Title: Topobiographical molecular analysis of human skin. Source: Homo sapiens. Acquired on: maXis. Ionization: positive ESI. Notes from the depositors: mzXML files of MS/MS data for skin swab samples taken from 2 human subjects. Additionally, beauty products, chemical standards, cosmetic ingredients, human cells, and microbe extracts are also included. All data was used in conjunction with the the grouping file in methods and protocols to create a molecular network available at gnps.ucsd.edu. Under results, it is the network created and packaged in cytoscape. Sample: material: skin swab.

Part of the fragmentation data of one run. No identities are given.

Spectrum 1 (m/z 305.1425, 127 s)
-----
> 137.0585; 100
> 122.0364; 37
> 273.1108; 28
> 152.0623; 21
> 303.2952; 19
> 138.0607; 18
> 113.0592; 17
> 285.2786; 16
> 123.0428; 15
> 179.0695; 12
> 153.0691; 11
> 185.0763; 10
> 303.1193; 10
> 94.0429; 10
> 134.0328; 10
> 182.0697; 10
> 213.0938; 10
> 117.0309; 9
> 113.1302; 9
> 114.0562; 9
> 167.0636; 9
> 151.0368; 9
-----

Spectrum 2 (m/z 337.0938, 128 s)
-----
> 137.0573; 100
> 207.0913; 41
> 283.1657; 41
> 149.0156; 38
> 320.3221; 38
> 144.0819; 34
> 258.1474; 34
> 177.0506; 32
> 273.1227; 32
> 235.0047; 31
> 158.0581; 30
> 179.1786; 30
> 97.0981; 28
> 173.1178; 28
> 257.2442; 28
> 303.1826; 28
> 177.0850; 27
> 267.0358; 27
> 171.0981; 23
-----

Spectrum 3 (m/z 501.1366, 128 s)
-----
> 137.0599; 100
> 261.1044; 61
> 187.0855; 32
> 303.1210; 31
> 365.1395; 29
> 405.2661; 28
> 442.0043; 28
> 453.1249; 28
> 198.8886; 26
> 219.0143; 25
> 337.1154; 25
> 344.6949; 25
> 387.0174; 25
> 410.7518; 24
> 351.1400; 23
> 364.1562; 23
> 420.1735; 23
> 101.0698; 22
> 247.0852; 22
> 401.1331; 22
> 405.1301; 22
> 93.0430; 21
-----

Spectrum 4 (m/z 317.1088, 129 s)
-----
> 149.0582; 100
> 105.0321; 47
> 171.0979; 43
> 177.0889; 43
> 263.0867; 20
> 209.0769; 17
> 253.1092; 16
> 195.0616; 13
> 197.0785; 12
> 235.0972; 11
> 106.0363; 10
> 150.0603; 9
> 196.0501; 9
> 233.0461; 9
> 185.0800; 9
> 203.0854; 9
> 102.0917; 8
> 259.0810; 8
> 221.0462; 8
> 251.0901; 8
> 161.0592; 8
> 167.0688; 7
-----

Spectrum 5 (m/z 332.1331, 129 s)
-----
> 149.0587; 100
> 105.0309; 28
> 137.0569; 16
> 167.0679; 14
> 150.0620; 10
> 106.0342; 7
> 122.0366; 7
> 188.0709; 7
> 200.1045; 6
> 196.0751; 5
> 160.0515; 5
> 173.0289; 5
> 114.1263; 5
> 214.9524; 5
> 276.9772; 5
> 219.0555; 4
> 259.0618; 4
> 312.1799; 4
> 211.2404; 4
> 119.0853; 4
> 135.1168; 4
> 154.0768; 4
-----

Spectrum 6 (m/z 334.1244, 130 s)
-----
> 149.0579; 100
> 188.0690; 26
> 105.0314; 23
> 137.0580; 14
> 150.0621; 13
> 151.0670; 11
> 167.0680; 10
> 168.0724; 9
> 249.0205; 7
> 122.0391; 6
> 209.9682; 5
> 227.0426; 5
> 185.1112; 5
> 268.0687; 5
> 326.1702; 5
> 106.0364; 5
> 234.9958; 5
> 238.0595; 5
> 100.0392; 5
> 257.1169; 5
> 316.1162; 5
> 91.0422; 4
-----

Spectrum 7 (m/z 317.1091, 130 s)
-----
> 149.0583; 100
> 177.0880; 44
> 105.0320; 33
> 197.0777; 17
> 150.0624; 15
> 151.0369; 13
> 209.0788; 11
> 109.0651; 11
> 171.1003; 10
> 178.0932; 10
> 263.0895; 9
> 281.1007; 9
> 227.0914; 7
> 219.0968; 7
> 185.0084; 7
> 223.0966; 7
> 237.0820; 7
> 251.0915; 7
> 146.9118; 6
> 256.0118; 6
> 106.0405; 6
> 154.0498; 6
-----

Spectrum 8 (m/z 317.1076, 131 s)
-----
> 149.0579; 100
> 105.0320; 97
> 177.0881; 32
> 209.0799; 24
> 171.0994; 23
> 263.0864; 22
> 178.0939; 19
> 227.0952; 15
> 150.0625; 14
> 281.0963; 12
> 235.0934; 12
> 270.2523; 9
> 197.1123; 9
> 219.0988; 9
> 159.1048; 9
> 167.0707; 9
> 196.0586; 9
> 275.0848; 9
> 178.0734; 8
> 210.0835; 8
> 112.0713; 8
> 198.1128; 8
-----

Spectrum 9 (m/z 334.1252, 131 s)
-----
> 149.0580; 100
> 105.0319; 26
> 150.0621; 18
> 167.0683; 15
> 189.0706; 12
> 137.0568; 11
> 188.0718; 8
> 253.0083; 7
> 148.0320; 5
> 160.1020; 5
> 310.0620; 5
> 151.0638; 5
> 137.0209; 5
> 311.0781; 5
> 135.1123; 5
> 168.0778; 5
> 201.0945; 5
> 243.1031; 5
> 287.1545; 5
> 211.0528; 4
> 259.0237; 4
> 268.1548; 4
-----

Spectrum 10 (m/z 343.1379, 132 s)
-----
> 163.0737; 100
> 105.0314; 48
> 164.0780; 26
> 106.0330; 12
> 327.1972; 11
> 187.1046; 9
> 197.0872; 7
> 239.0976; 6
> 133.0856; 6
> 232.0640; 6
> 228.1315; 5
> 328.6634; 5
> 303.1969; 5
> 193.0802; 5
> 242.0177; 5
> 249.2151; 5
> 165.0834; 5
> 282.9219; 5
> 184.8895; 5
> 197.1291; 5
> 221.1311; 5
> 327.8746; 5
-----

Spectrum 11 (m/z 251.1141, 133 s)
-----
> 149.0605; 100
> 192.0815; 100
> 233.0716; 100
> 249.1084; 96
> 141.0696; 90
> 145.0765; 90
> 205.1250; 90
> 209.0647; 90
> 147.0482; 83
> 163.0690; 83
> 151.1470; 79
> 166.1554; 79
> 115.9603; 76
> 182.0753; 76
> 189.1035; 76
> 201.0762; 76
> 222.0437; 76
> 223.0878; 76
> 232.1034; 76
> 164.1166; 72
> 191.0826; 72
> 204.0841; 72
-----

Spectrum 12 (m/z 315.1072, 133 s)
-----
> 149.0584; 100
> 105.0319; 62
> 177.0892; 54
> 197.0781; 38
> 209.0808; 35
> 194.0543; 18
> 263.0926; 17
> 150.0649; 12
> 225.0719; 11
> 251.0856; 11
> 281.1010; 10
> 227.0917; 10
> 135.0846; 9
> 192.0346; 8
> 232.0701; 8
> 163.0334; 8
> 198.0793; 8
> 103.0535; 7
> 105.0662; 7
> 109.0652; 7
> 139.0379; 7
> 180.0395; 7
-----

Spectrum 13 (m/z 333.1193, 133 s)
-----
> 149.0583; 100
> 188.0679; 22
> 137.0595; 20
> 105.0317; 20
> 167.0675; 16
> 205.0975; 8
> 122.0352; 7
> 315.1238; 7
> 123.0449; 6
> 138.0620; 6
> 106.0351; 6
> 192.0704; 5
> 331.2383; 5
> 142.0702; 4
> 145.0837; 4
> 130.0692; 4
> 135.1193; 4
> 163.0465; 4
> 183.0800; 4
> 253.1095; 4
> 216.1084; 4
> 286.9996; 4
-----

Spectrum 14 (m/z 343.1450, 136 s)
-----
> 163.0733; 100
> 105.0322; 52
> 164.0771; 11
> 327.1974; 10
> 252.0795; 6
> 145.0526; 5
> 205.1535; 5
> 110.9753; 5
> 138.9734; 5
> 192.1531; 5
> 239.1437; 5
> 189.1254; 5
> 259.0717; 5
> 276.0387; 5
> 298.0813; 5
> 160.0844; 4
> 181.0841; 4
> 283.0223; 4
> 106.0334; 4
> 111.0466; 4
> 133.0810; 4
> 153.0472; 4
-----

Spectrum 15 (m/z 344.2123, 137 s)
-----
> 163.0734; 100
> 105.0317; 53
> 327.1989; 25
> 164.0765; 17
> 328.1988; 8
> 231.0986; 6
> 238.0747; 5
> 116.0672; 5
> 143.1218; 5
> 177.0427; 5
> 214.1137; 5
> 226.1596; 5
> 259.9009; 5
> 221.9842; 5
> 165.0853; 5
> 239.1373; 5
> 296.1994; 5
> 199.0568; 5
> 201.1267; 5
> 233.0704; 5
> 301.1023; 5
> 309.2028; 5
-----

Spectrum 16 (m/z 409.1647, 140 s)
-----
> 124.0379; 100
> 209.0816; 69
> 250.0716; 64
> 268.0798; 64
> 407.1797; 61
> 217.0811; 56
> 261.1083; 56
> 288.1252; 44
> 179.0057; 42
> 199.9947; 42
> 120.0797; 41
> 347.1464; 41
> 355.1450; 41
> 383.1471; 41
> 149.0556; 39
> 189.1251; 39
> 295.0815; 39
> 197.0646; 38
> 213.0734; 38
> 292.0872; 38
> 365.1595; 38
> 231.0623; 36
-----

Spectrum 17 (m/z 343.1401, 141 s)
-----
> 163.0735; 100
> 105.0322; 61
> 164.0771; 23
> 106.0359; 13
> 182.0508; 8
> 180.0072; 6
> 153.0617; 6
> 116.9857; 6
> 200.0284; 6
> 151.0734; 6
> 219.0230; 6
> 281.1918; 6
> 295.1702; 6
> 233.1188; 5
> 299.1079; 5
> 179.0322; 5
> 179.0641; 5
> 289.0641; 5
> 297.0525; 5
> 128.9829; 5
> 260.0226; 5
> 270.0820; 5
-----

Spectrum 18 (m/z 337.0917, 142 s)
-----
> 335.1464; 100
> 319.6712; 18
> 151.0643; 16
> 242.1009; 16
> 301.1022; 15
> 270.1049; 14
> 261.0399; 13
> 295.0234; 13
> 334.7169; 13
> 185.0758; 13
> 261.2616; 13
> 297.0965; 13
> 321.1588; 13
> 111.1155; 12
> 167.1021; 12
> 241.1367; 12
> 293.1210; 12
> 298.0739; 12
> 314.0936; 12
> 317.1347; 12
> 153.0494; 12
> 159.9986; 12
-----

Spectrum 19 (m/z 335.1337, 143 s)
-----
> 149.0576; 100
> 150.0639; 57
> 105.0327; 26
> 213.0937; 22
> 143.0932; 22
> 139.0764; 21
> 317.1241; 21
> 128.0656; 20
> 177.0903; 19
> 95.0869; 18
> 210.9572; 18
> 123.1173; 18
> 236.0970; 18
> 333.1765; 18
> 118.0591; 17
> 252.9757; 16
> 112.0480; 15
> 214.0089; 15
> 223.1052; 15
> 261.1073; 15
> 261.2583; 15
> 297.0588; 15
-----

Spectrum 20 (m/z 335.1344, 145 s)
-----
> 149.0583; 100
> 105.0293; 62
> 333.1569; 61
> 317.1311; 54
> 317.8823; 46
> 263.1579; 39
> 152.0697; 36
> 150.0600; 34
> 237.1185; 34
> 270.0233; 34
> 156.0748; 33
> 183.1067; 33
> 300.9885; 33
> 123.1174; 31
> 166.0809; 31
> 243.0547; 31
> 303.1827; 31
> 308.1044; 31
> 171.1111; 30
> 106.0350; 26
-----

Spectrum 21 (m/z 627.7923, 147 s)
-----
> 283.1497; 100
> 365.1346; 44
> 129.1003; 29
> 352.1573; 28
> 390.2273; 26
> 265.1436; 22
> 343.2020; 22
> 365.1881; 22
> 253.0917; 21
> 284.1461; 21
> 337.1658; 21
> 406.2073; 21
> 237.1353; 19
> 366.1393; 19
> 244.1283; 17
> 595.2841; 17
> 618.7969; 17
> 455.1586; 15
> 495.2875; 15
> 326.1556; 15
> 469.1558; 15
> 334.1816; 14
-----

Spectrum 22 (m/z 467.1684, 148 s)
-----
> 151.0361; 100
> 265.1371; 76
> 268.0830; 67
> 186.1160; 62
> 221.0491; 60
> 183.0696; 57
> 465.2967; 57
> 98.9800; 52
> 149.0496; 52
> 164.9657; 52
> 202.0271; 52
> 266.1432; 52
> 354.1005; 52
> 449.1806; 52
> 158.0057; 50
> 161.0920; 50
> 182.9911; 50
> 187.1073; 50
> 339.1218; 50
> 199.0176; 48
> 209.1162; 48
> 371.1475; 48
-----

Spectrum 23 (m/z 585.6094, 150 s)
-----
> 199.0699; 100
> 129.1004; 97
> 189.0884; 69
> 257.1232; 65
> 267.1548; 61
> 337.0893; 61
> 541.2865; 58
> 186.1272; 55
> 241.1431; 55
> 580.6404; 53
> 448.2502; 50
> 234.9988; 48
> 106.0507; 47
> 244.0881; 47
> 383.2057; 47
> 214.0702; 45
> 183.1229; 44
> 244.1253; 44
> 367.1521; 44
> 397.2417; 44
> 407.1216; 44
> 458.2198; 44
-----

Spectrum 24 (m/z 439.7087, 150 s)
-----
> 437.2339; 100
> 107.0508; 14
> 110.0712; 13
> 181.1055; 13
> 263.1442; 13
> 435.2280; 13
> 170.0968; 9
> 229.0331; 9
> 127.0822; 9
> 430.9726; 9
> 390.0783; 8
> 121.0394; 8
> 245.1422; 8
> 298.1417; 8
> 299.1083; 8
> 426.2227; 8
> 142.1033; 8
> 189.0869; 8
> 226.1189; 8
> 243.0734; 8
> 249.1773; 8
> 430.4755; 8
-----

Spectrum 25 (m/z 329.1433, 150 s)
-----
> 149.0580; 100
> 107.0478; 51
> 105.0328; 43
> 233.0783; 23
> 173.0616; 17
> 327.0682; 16
> 149.0939; 16
> 286.2820; 16
> 284.1135; 13
> 125.0642; 12
> 217.1324; 11
> 221.0966; 11
> 115.0407; 11
> 103.0563; 10
> 114.9839; 10
> 253.0861; 10
> 286.1143; 10
> 131.0416; 10
> 156.1082; 10
> 213.0910; 10
> 139.0390; 9
> 159.9409; 9
-----

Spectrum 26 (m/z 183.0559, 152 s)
-----
> 123.0422; 100
> 155.0690; 51
> 140.0440; 30
> 124.0478; 19
> 141.9551; 15
> 154.0595; 14
> 137.0952; 13
> 165.0547; 13
> 141.0495; 12
> 95.0468; 11
> 125.0541; 11
> 121.0991; 10
> 153.0534; 10
> 181.0516; 9
> 164.1113; 8
> 96.0528; 8
> 127.0551; 8
> 140.9843; 8
> 141.9728; 8
> 163.0767; 8
> 139.1148; 7
> 113.0562; 7
-----

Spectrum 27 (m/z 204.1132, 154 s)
-----
> 158.1161; 100
> 159.1176; 20
> 132.1053; 16
> 143.1062; 9
> 169.1258; 8
> 202.1754; 8
> 165.0883; 8
> 202.0780; 7
> 109.1003; 6
> 149.0936; 6
> 158.1527; 6
> 177.0454; 6
> 163.0739; 6
> 105.0375; 6
> 114.9561; 6
> 167.1109; 6
> 185.0732; 6
> 101.0019; 5
> 147.0322; 5
> 177.9566; 5
> 111.0820; 5
> 127.1112; 5
-----

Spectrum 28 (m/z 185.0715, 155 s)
-----
> 153.0537; 100
> 123.0425; 79
> 155.0674; 62
> 125.0586; 49
> 183.0639; 30
> 170.0551; 29
> 154.0613; 28
> 140.0432; 27
> 155.0320; 19
> 95.0477; 18
> 124.0457; 14
> 183.0260; 12
> 97.9675; 11
> 125.0231; 11
> 107.0843; 11
> 121.0992; 10
> 112.0155; 9
> 156.0724; 9
> 139.1093; 8
> 141.9547; 8
> 109.0983; 7
> 122.9608; 6
-----

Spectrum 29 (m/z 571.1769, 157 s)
-----
> 181.0466; 100
> 343.1020; 38
> 182.0510; 17
> 93.0679; 17
> 149.0576; 13
> 199.0566; 13
> 337.1035; 13
> 193.0800; 12
> 325.0936; 12
> 105.0294; 12
> 215.0398; 12
> 569.2021; 11
> 319.1132; 10
> 370.1446; 10
> 558.9528; 10
> 167.0730; 10
> 325.1580; 10
> 127.0370; 9
> 203.0655; 9
> 334.1680; 9
> 258.1697; 9
> 337.0672; 9
-----

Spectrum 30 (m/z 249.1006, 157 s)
-----
> 187.0735; 100
> 128.0596; 69
> 115.0526; 59
> 219.1011; 53
> 159.0789; 52
> 204.0755; 49
> 129.0676; 42
> 189.0891; 31
> 143.0475; 30
> 144.0550; 29
> 221.1185; 29
> 171.0736; 28
> 116.0584; 27
> 130.0720; 22
> 199.0735; 22
> 141.0686; 21
> 158.0732; 21
> 142.0736; 20
> 145.0657; 20
> 174.0609; 20
> 171.0437; 19
> 231.1013; 19
-----

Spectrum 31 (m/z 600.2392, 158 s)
-----
> 249.1103; 100
> 267.1203; 62
> 250.1137; 17
> 251.1237; 12
> 268.1258; 10
> 365.1325; 8
> 187.0741; 7
> 159.0795; 7
> 231.0988; 7
> 252.1275; 5
> 189.0902; 4
> 204.0754; 4
> 219.0991; 3
> 105.0293; 3
> 131.0848; 3
> 191.0667; 3
> 257.1350; 3
> 343.1564; 3
> 237.1084; 3
> 161.0931; 3
> 167.0682; 3
> 269.1245; 2
-----

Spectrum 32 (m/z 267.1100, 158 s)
-----
> 249.1105; 100
> 250.1137; 16
> 129.0677; 13
> 159.0793; 11
> 115.0531; 11
> 144.0548; 10
> 265.1427; 8
> 141.0686; 8
> 187.0738; 8
> 219.1013; 6
> 204.0745; 6
> 231.0992; 5
> 207.0980; 5
> 170.0688; 5
> 189.0892; 5
> 145.0630; 4
> 128.0611; 4
> 117.0697; 3
> 221.1449; 3
> 131.0475; 3
> 140.0580; 3
> 203.0692; 3
-----

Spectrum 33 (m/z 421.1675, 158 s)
-----
> 249.1104; 100
> 205.0850; 15
> 167.0696; 14
> 235.0935; 12
> 159.0786; 11
> 365.1954; 11
> 128.0598; 10
> 190.0586; 10
> 204.0753; 10
> 366.1907; 9
> 173.0578; 8
> 314.2090; 8
> 131.0847; 7
> 290.1577; 7
> 206.0838; 7
> 117.0675; 7
> 158.0696; 7
> 250.1135; 7
> 145.0629; 6
> 367.1987; 6
> 116.0587; 6
> 330.1099; 6
-----

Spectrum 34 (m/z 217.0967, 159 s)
-----
> 173.0796; 100
> 111.0428; 59
> 155.0701; 42
> 189.0882; 41
> 156.0708; 29
> 128.0586; 27
> 201.0907; 25
> 101.0578; 19
> 196.0891; 17
> 105.0320; 16
> 115.0537; 16
> 140.0629; 16
> 215.0224; 16
> 127.0744; 15
> 152.0648; 15
> 185.1084; 15
> 126.0421; 14
> 133.0449; 14
> 159.0839; 14
> 179.1069; 14
> 116.0544; 13
> 177.0666; 13
-----

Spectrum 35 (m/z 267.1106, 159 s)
-----
> 249.1100; 100
> 250.1125; 13
> 115.0536; 11
> 141.0675; 9
> 219.1006; 8
> 128.0596; 7
> 144.0539; 7
> 189.0883; 6
> 265.1373; 5
> 187.0736; 5
> 157.0640; 4
> 173.0580; 4
> 116.0578; 4
> 155.0582; 4
> 159.0770; 4
> 175.0717; 3
> 103.0502; 3
> 251.1129; 3
> 156.0557; 3
> 129.0694; 3
> 152.0599; 3
> 221.1132; 3
-----

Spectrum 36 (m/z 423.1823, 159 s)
-----
> 249.1105; 100
> 250.1145; 24
> 129.0697; 12
> 159.0767; 11
> 251.1217; 9
> 365.1414; 7
> 141.0685; 7
> 145.0596; 6
> 250.0756; 6
> 420.8463; 6
> 123.0270; 5
> 297.2269; 5
> 115.0052; 5
> 128.0589; 5
> 155.0602; 5
> 173.0525; 5
> 187.0650; 5
> 188.0931; 5
> 203.0675; 5
> 376.1744; 5
> 174.0648; 5
> 186.0730; 5
-----

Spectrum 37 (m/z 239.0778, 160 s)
-----
> 219.1007; 100
> 105.0302; 93
> 163.0719; 84
> 189.0912; 46
> 128.0602; 44
> 207.0941; 36
> 115.0516; 28
> 201.0896; 28
> 220.1016; 28
> 174.0695; 27
> 130.0706; 20
> 141.0245; 19
> 131.0436; 19
> 164.0807; 19
> 159.0769; 18
> 214.0816; 18
> 109.0608; 17
> 127.0552; 17
> 179.1041; 17
> 215.0135; 17
> 141.0646; 16
> 153.0888; 16
-----

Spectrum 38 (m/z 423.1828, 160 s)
-----
> 249.1109; 100
> 250.1138; 36
> 144.0541; 19
> 129.0679; 17
> 167.0723; 17
> 239.0916; 17
> 275.0844; 17
> 123.0401; 16
> 159.0789; 15
> 193.0817; 15
> 142.0747; 13
> 131.0800; 12
> 421.2256; 12
> 303.1999; 11
> 205.0820; 10
> 151.0710; 10
> 183.0643; 10
> 215.1359; 10
> 112.9695; 9
> 157.0594; 9
> 110.0660; 9
> 161.0940; 9
-----

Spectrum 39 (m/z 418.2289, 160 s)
-----
> 249.1105; 100
> 365.1965; 67
> 147.0458; 43
> 366.1975; 31
> 235.0955; 24
> 189.0876; 21
> 103.0187; 21
> 145.0663; 20
> 416.1413; 17
> 191.0697; 16
> 217.1048; 15
> 167.0696; 14
> 233.1178; 14
> 329.1208; 13
> 371.2316; 11
> 236.0329; 10
> 116.9642; 10
> 399.2370; 10
> 149.0180; 10
> 297.1136; 10
> 311.1023; 10
> 101.0038; 9
-----

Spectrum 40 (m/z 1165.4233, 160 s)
-----
> 249.1115; 100
> 267.1203; 66
> 417.1515; 14
> 250.1127; 12
> 268.1235; 8
> 421.1803; 7
> 216.0789; 7
> 605.2269; 6
> 285.1094; 5
> 529.2291; 5
> 251.1250; 5
> 355.0887; 5
> 429.1723; 5
> 188.0902; 5
> 309.0507; 4
> 879.3085; 4
> 1082.3041; 4
> 187.0708; 4
> 221.0845; 4
> 231.1030; 4
> 284.0965; 4
> 311.0952; 4
-----

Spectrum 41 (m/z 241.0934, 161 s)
-----
> 239.0876; 100
> 163.0749; 63
> 105.0332; 23
> 207.1341; 19
> 199.0203; 14
> 119.0809; 14
> 164.0820; 14
> 189.0868; 14
> 141.0198; 13
> 215.0281; 13
> 140.1193; 12
> 141.0953; 12
> 162.0092; 12
> 200.1353; 12
> 106.0362; 11
> 121.0621; 11
> 201.1802; 11
> 107.0829; 10
> 135.1145; 10
> 155.0853; 10
> 179.1227; 10
> 198.0136; 10
-----

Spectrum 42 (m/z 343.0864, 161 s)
-----
> 163.0742; 100
> 105.0316; 47
> 181.0477; 27
> 164.0766; 15
> 325.0847; 7
> 213.1576; 7
> 327.0808; 6
> 182.0518; 6
> 106.0359; 5
> 139.0365; 5
> 272.0919; 5
> 125.0618; 5
> 223.0577; 5
> 131.1551; 4
> 224.1101; 4
> 322.0823; 4
> 281.1319; 4
> 137.0952; 4
> 170.0759; 4
> 139.1514; 4
> 141.1142; 4
> 145.0404; 4
-----

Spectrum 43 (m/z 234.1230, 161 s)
-----
> 217.1066; 100
> 201.1086; 40
> 173.0789; 30
> 219.1025; 27
> 129.0521; 27
> 111.0426; 20
> 155.0686; 18
> 218.1081; 18
> 199.0916; 14
> 202.1118; 10
> 157.0614; 9
> 159.0814; 8
> 173.1054; 7
> 174.0855; 7
> 155.1101; 7
> 149.0665; 7
> 167.1022; 6
> 151.0392; 6
> 204.0611; 6
> 144.0508; 6
> 179.1414; 6
> 186.0996; 6
-----

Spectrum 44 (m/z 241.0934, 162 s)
-----
> 239.0879; 100
> 163.0727; 48
> 105.0323; 37
> 207.0699; 30
> 164.0764; 19
> 207.1000; 17
> 149.0952; 13
> 117.0246; 12
> 218.0768; 12
> 140.0536; 11
> 143.1028; 11
> 225.1144; 11
> 199.1258; 11
> 109.0983; 10
> 208.0653; 10
> 221.1188; 10
> 161.0976; 10
> 181.1214; 10
> 101.0579; 9
> 172.0627; 9
> 180.0421; 9
> 192.0262; 9
-----

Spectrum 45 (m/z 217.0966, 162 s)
-----
> 201.1105; 100
> 111.0422; 97
> 173.0783; 56
> 129.0525; 49
> 155.0681; 46
> 101.0587; 33
> 189.0888; 28
> 115.0504; 20
> 145.0641; 15
> 174.0685; 12
> 137.0977; 12
> 159.0788; 12
> 157.0633; 10
> 202.1110; 10
> 141.0655; 9
> 135.0476; 8
> 143.0981; 8
> 102.0717; 8
> 109.0651; 8
> 116.0592; 8
> 127.0538; 8
> 139.0038; 8
-----

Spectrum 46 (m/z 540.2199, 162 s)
-----
> 219.1001; 100
> 237.1113; 31
> 189.0913; 18
> 221.1041; 17
> 241.1036; 16
> 220.1026; 16
> 201.0869; 14
> 131.0824; 12
> 181.0486; 11
> 322.1289; 11
> 207.0634; 10
> 321.1679; 10
> 337.1036; 10
> 141.0695; 9
> 149.0594; 9
> 269.0355; 9
> 323.1414; 9
> 191.1085; 9
> 343.1027; 8
> 267.1497; 8
> 485.0459; 8
> 197.0145; 7
-----

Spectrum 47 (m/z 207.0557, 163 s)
-----
> 175.0380; 100
> 147.0431; 31
> 192.0402; 16
> 119.0482; 15
> 176.0412; 7
> 179.0690; 3
> 148.0458; 2
> 91.0515; 2
> 157.0389; 2
> 193.0448; 2
> 149.0203; 2
> 107.0486; 1
> 121.0275; 1
> 129.0321; 1
> 177.0440; 1
> 136.0500; 1
> 132.0180; 1
> 133.0301; 1
-----

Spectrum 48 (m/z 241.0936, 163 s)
-----
> 207.0630; 100
> 175.0347; 21
> 208.0669; 21
> 179.1036; 18
> 225.0724; 17
> 163.0749; 14
> 207.1362; 11
> 161.0961; 10
> 239.0889; 10
> 121.0829; 9
> 239.1176; 8
> 184.1036; 8
> 111.1178; 7
> 181.1241; 7
> 100.0412; 7
> 205.1924; 7
> 207.0965; 7
> 99.0417; 6
> 147.0443; 6
> 208.1113; 6
> 227.1325; 6
> 107.0479; 6
-----

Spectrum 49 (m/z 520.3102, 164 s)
-----
> 503.3033; 100
> 133.0829; 33
> 504.3071; 29
> 267.1595; 20
> 221.1369; 17
> 219.0968; 16
> 177.1117; 15
> 207.0627; 13
> 175.0399; 12
> 371.2206; 12
> 177.0905; 11
> 281.1322; 11
> 147.0419; 10
> 317.6876; 9
> 485.0480; 9
> 170.1124; 9
> 460.2716; 9
> 135.0799; 8
> 137.0931; 8
> 156.0700; 8
> 174.0622; 8
> 151.0687; 8
-----

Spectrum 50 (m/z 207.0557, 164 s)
-----
> 175.0380; 100
> 147.0427; 39
> 119.0477; 20
> 192.0402; 12
> 176.0411; 10
> 179.0680; 4
> 157.0377; 3
> 149.0223; 3
> 148.0460; 2
> 91.0533; 2
> 129.0336; 2
> 193.0428; 2
> 121.0272; 1
> 145.0276; 1
> 120.0501; 1
-----

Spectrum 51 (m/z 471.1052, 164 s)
-----
> 247.0558; 100
> 248.0580; 13
> 265.0658; 10
> 207.0640; 10
> 181.0480; 6
> 468.2263; 5
> 225.0726; 5
> 469.2338; 5
> 246.0521; 3
> 451.1591; 3
> 175.0325; 3
> 249.0641; 3
> 147.0433; 3
> 208.0707; 3
> 227.0847; 3
> 288.0882; 2
> 343.0999; 2
> 193.0524; 2
> 231.0321; 2
> 148.0440; 2
> 299.0423; 2
> 157.0774; 2
-----

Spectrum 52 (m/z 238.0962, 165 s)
-----
> 120.0795; 100
> 192.1004; 71
> 103.0516; 28
> 166.0847; 15
> 105.0329; 13
> 193.1056; 12
> 121.0817; 9
> 125.0930; 9
> 219.1033; 9
> 221.1201; 9
> 163.0739; 8
> 155.0606; 8
> 167.0868; 7
> 167.0645; 7
> 201.1041; 7
> 140.0464; 6
> 106.0396; 6
> 139.0764; 5
> 99.0434; 5
> 202.0525; 5
> 149.0602; 5
> 115.0523; 5
-----

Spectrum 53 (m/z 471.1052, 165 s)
-----
> 247.0563; 100
> 265.0666; 16
> 248.0607; 10
> 207.0654; 6
> 468.2349; 6
> 469.2284; 5
> 175.0368; 5
> 299.0381; 4
> 249.0630; 3
> 208.0616; 3
> 226.0792; 3
> 147.0418; 3
> 225.0741; 3
> 246.0485; 3
> 317.0559; 3
> 266.0693; 3
> 151.0377; 2
> 107.0480; 2
> 165.0857; 2
> 250.1133; 2
> 381.1728; 2
> 91.0522; 2
-----

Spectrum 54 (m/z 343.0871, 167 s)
-----
> 163.0735; 100
> 181.0471; 78
> 105.0317; 34
> 199.0574; 16
> 325.0893; 16
> 164.0766; 15
> 155.0677; 13
> 327.0875; 10
> 153.0533; 9
> 140.0458; 9
> 326.0930; 5
> 156.0811; 5
> 112.0744; 4
> 106.0361; 4
> 194.0467; 4
> 303.1445; 4
> 138.0317; 4
> 269.0114; 4
> 271.0598; 4
> 91.0535; 4
> 110.0357; 4
> 126.0264; 4
-----

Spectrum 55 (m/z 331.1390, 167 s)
-----
> 149.0578; 100
> 137.0585; 26
> 287.1248; 24
> 151.0735; 24
> 105.0312; 17
> 189.0905; 17
> 255.0980; 16
> 209.0595; 14
> 150.0627; 13
> 285.1106; 11
> 313.1423; 10
> 253.0821; 10
> 167.0678; 9
> 119.0484; 9
> 178.0762; 8
> 153.0674; 8
> 195.0783; 8
> 209.1161; 8
> 165.0671; 8
> 205.0656; 8
> 237.2195; 8
> 256.1006; 8
-----

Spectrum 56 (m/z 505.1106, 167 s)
-----
> 502.1158; 100
> 343.0615; 46
> 181.0425; 45
> 332.0742; 38
> 213.1787; 34
> 223.0191; 33
> 214.0118; 31
> 283.0586; 29
> 297.0759; 29
> 373.1494; 29
> 394.1210; 29
> 215.0280; 28
> 351.0765; 28
> 177.0585; 27
> 182.1367; 27
> 205.0136; 27
> 225.0724; 27
> 265.1406; 27
> 271.0631; 27
> 446.1561; 27
> 262.1203; 26
> 374.1601; 26
-----

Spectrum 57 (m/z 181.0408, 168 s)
-----
> 153.0536; 100
> 171.0647; 42
> 138.0256; 38
> 108.0198; 34
> 125.0597; 27
> 137.1348; 24
> 117.1406; 19
> 149.0544; 19
> 165.0831; 19
> 160.9884; 18
> 163.1169; 18
> 179.0641; 18
> 114.9624; 18
> 142.0226; 18
> 163.9406; 18
> 179.1049; 18
> 90.0433; 17
> 109.0234; 17
> 113.9655; 17
> 122.1002; 16
> 139.0763; 16
> 95.0481; 15
-----

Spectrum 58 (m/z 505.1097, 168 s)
-----
> 181.0477; 100
> 267.1526; 29
> 123.0445; 28
> 310.9900; 24
> 262.1202; 23
> 381.0872; 22
> 182.0546; 21
> 387.1071; 21
> 257.0751; 20
> 352.0680; 20
> 371.1090; 20
> 348.0915; 20
> 183.0492; 19
> 411.0820; 19
> 417.0330; 19
> 249.0641; 18
> 254.0069; 18
> 315.0315; 18
> 135.0774; 17
> 295.0507; 17
> 299.1217; 17
> 366.1048; 17
-----

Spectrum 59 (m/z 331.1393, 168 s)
-----
> 149.0577; 100
> 105.0313; 32
> 287.1258; 21
> 137.0562; 16
> 151.0738; 16
> 285.1102; 13
> 189.0930; 11
> 210.0668; 11
> 288.1282; 10
> 313.1433; 10
> 182.0678; 9
> 253.1191; 9
> 193.0992; 8
> 150.0625; 8
> 282.1214; 8
> 223.0740; 8
> 255.0955; 8
> 151.0371; 7
> 177.0876; 7
> 286.1116; 7
> 181.0632; 7
> 237.0947; 7
-----

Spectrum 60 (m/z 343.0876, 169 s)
-----
> 181.0481; 100
> 163.0746; 64
> 325.0899; 25
> 105.0320; 22
> 199.0588; 15
> 182.0504; 10
> 326.0924; 8
> 164.0770; 8
> 140.0444; 6
> 145.0485; 4
> 109.0272; 4
> 110.0348; 3
> 283.0768; 3
> 106.0347; 2
> 341.0878; 2
> 149.0957; 2
> 127.0365; 2
> 155.0703; 2
> 108.0201; 2
> 153.0553; 2
> 99.0456; 2
> 125.0952; 2
-----

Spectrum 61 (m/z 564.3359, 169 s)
-----
> 547.3345; 100
> 548.3292; 37
> 549.3406; 19
> 221.1364; 18
> 365.1422; 17
> 503.3171; 14
> 338.1075; 12
> 177.1124; 12
> 265.1644; 11
> 307.1521; 11
> 561.1429; 10
> 337.0995; 9
> 437.1605; 9
> 504.3190; 9
> 561.1876; 9
> 343.1007; 8
> 365.2913; 8
> 450.1756; 8
> 476.6655; 8
> 115.0755; 7
> 133.0807; 7
> 157.0748; 7
-----

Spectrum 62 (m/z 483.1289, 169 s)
-----
> 181.0470; 100
> 182.0504; 24
> 343.0985; 15
> 325.0878; 15
> 231.0631; 14
> 151.0387; 11
> 153.0538; 11
> 344.1060; 11
> 313.0884; 11
> 199.0585; 10
> 140.0442; 9
> 125.0572; 9
> 169.0464; 8
> 137.0588; 7
> 374.0833; 6
> 207.0647; 6
> 261.1071; 6
> 220.0983; 5
> 189.1004; 5
> 206.0483; 5
> 245.1824; 5
> 142.0771; 5
-----

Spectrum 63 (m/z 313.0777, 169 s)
-----
> 149.0582; 100
> 151.0366; 34
> 105.0316; 34
> 177.0891; 26
> 295.0775; 12
> 193.1573; 11
> 279.1386; 11
> 311.1829; 11
> 311.2519; 11
> 99.0789; 9
> 282.1495; 9
> 169.0456; 8
> 103.0582; 8
> 123.0423; 8
> 219.1084; 8
> 133.0582; 7
> 163.0332; 7
> 253.1724; 7
> 267.0910; 7
> 293.1755; 7
> 109.0255; 7
> 136.0103; 7
-----
